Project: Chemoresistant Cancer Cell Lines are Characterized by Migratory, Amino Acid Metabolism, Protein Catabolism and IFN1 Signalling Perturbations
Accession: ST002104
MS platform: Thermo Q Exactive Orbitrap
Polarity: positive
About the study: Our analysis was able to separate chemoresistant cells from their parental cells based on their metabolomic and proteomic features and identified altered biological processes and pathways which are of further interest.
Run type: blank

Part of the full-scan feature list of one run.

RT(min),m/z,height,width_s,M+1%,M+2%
9.58,215.0938,5.1e5,6,-,-
9.59,146.9349,7.3e5,53,-,-
9.62,151.0967,6.4e5,15,-,-
9.62,88.0756,5.7e5,11,-,-
9.64,351.7519,8.0e5,11,-,-
9.64,331.8133,6.7e5,34,-,-
9.66,249.1845,6.1e5,15,-,-
9.66,209.1647,5.5e5,8,-,-
9.67,194.0845,1.1e6,78,-,-
9.67,103.9509,4.3e5,6,-,-
9.69,413.2883,4.9e5,6,-,-
9.70,279.1589,5.5e5,48,-,-
9.70,146.0812,3.8e5,6,-,-
9.73,391.2839,1.1e6,74,-,-
9.73,114.0915,5.7e5,35,-,-
9.73,120.1019,4.1e5,14,-,-
9.75,225.1317,5.1e5,8,-,-
9.75,240.7938,4.4e5,7,-,-
9.76,171.1490,4.6e5,15,-,-
9.81,236.0727,5.2e5,10,-,-
9.84,331.7561,5.4e5,13,-,-
9.84,146.1652,3.7e5,6,-,-
9.85,217.0334,1.2e6,22,-,-
9.85,146.9644,9.9e5,11,-,-
9.85,123.0552,9.1e5,74,-,-
9.85,419.0566,4.3e5,10,-,-
9.85,456.3529,4.1e5,8,-,-
9.87,186.1239,1.0e6,23,-,-
9.88,146.9321,9.3e5,62,-,-
9.88,420.7456,5.9e5,12,-,-
9.88,239.1390,5.9e5,13,-,-
9.88,168.9462,4.9e5,19,-,-
9.88,326.8286,4.0e5,8,-,-
9.90,351.7517,7.9e5,19,-,-
9.90,395.2149,7.3e5,27,-,-
9.90,421.0550,5.2e5,15,-,-
9.90,105.9574,4.2e5,10,-,-
9.90,113.0708,3.6e5,9,-,-
9.91,413.2888,6.5e5,5,-,-
9.93,144.9567,8.7e5,8,-,-
9.93,212.0741,8.1e5,5,-,-
9.93,209.9146,7.4e5,16,-,-
9.93,235.8883,6.9e5,12,-,-
9.93,106.9570,4.3e5,10,-,-
9.93,215.0938,3.6e5,6,-,-
9.94,289.0970,7.4e5,11,-,-
9.94,150.1124,6.4e5,28,-,-
9.94,193.1422,3.3e5,5,-,-
9.96,222.1122,6.0e5,52,-,-
9.97,88.0756,7.5e5,15,-,-
9.99,146.9641,1.0e6,15,-,-
9.99,209.1650,6.3e5,25,-,-
9.99,212.1287,5.3e5,18,-,-
9.99,212.0328,5.2e5,37,-,-
10.00,331.2539,9.4e5,63,-,-
10.00,232.1905,4.9e5,28,-,-
10.02,277.2291,8.4e5,19,-,-
10.02,221.0345,6.8e5,17,-,-
10.02,120.9822,6.3e5,25,-,-
10.02,129.9579,5.2e5,16,-,-
10.02,211.9128,4.1e5,6,-,-
10.02,92.0583,3.9e5,30,-,-
10.03,233.9392,9.1e5,5,-,-
10.03,374.7489,8.5e5,17,-,-
10.03,139.0502,7.0e5,148,-,-
10.03,217.1072,4.6e5,5,-,-
10.06,413.2890,8.2e5,18,-,-
10.08,231.1339,5.7e5,18,-,-
10.08,462.8507,4.8e5,10,-,-
10.09,118.0824,5.8e5,75,-,-
10.09,120.0654,4.1e5,9,-,-
10.11,119.0896,9.2e5,168,-,-
10.11,331.7552,6.8e5,5,-,-
10.11,419.0563,5.1e5,7,-,-
10.13,145.0088,1.0e6,25,-,-
10.14,227.1874,6.6e5,6,-,-
10.14,160.9166,6.5e5,8,-,-
10.14,236.0727,5.9e5,15,-,-
10.16,235.6886,1.1e6,23,-,-
10.16,212.1161,9.1e5,15,-,-
10.16,424.7415,7.6e5,33,-,-
10.19,217.0333,9.0e5,7,-,-
10.19,130.0497,5.0e5,7,-,-
10.19,223.0965,3.4e5,11,-,-
10.23,249.1846,5.7e5,40,-,-
10.25,128.0708,7.1e5,65,-,-
10.25,221.0346,7.0e5,24,-,-
10.25,224.9144,4.8e5,5,-,-
10.25,239.1387,4.1e5,6,-,-
10.26,600.4052,7.2e5,24,-,-
10.26,150.1124,6.6e5,12,-,-
10.29,227.1874,6.8e5,20,-,-
10.29,171.1489,4.2e5,10,-,-
10.31,232.1906,4.1e5,14,-,-
10.37,332.1218,9.2e5,12,-,-
10.37,335.8091,7.9e5,44,-,-
10.37,231.1339,7.7e5,13,-,-
10.37,326.8284,3.6e5,9,-,-
10.38,146.1651,4.7e5,15,-,-
10.40,279.1589,6.2e5,24,-,-
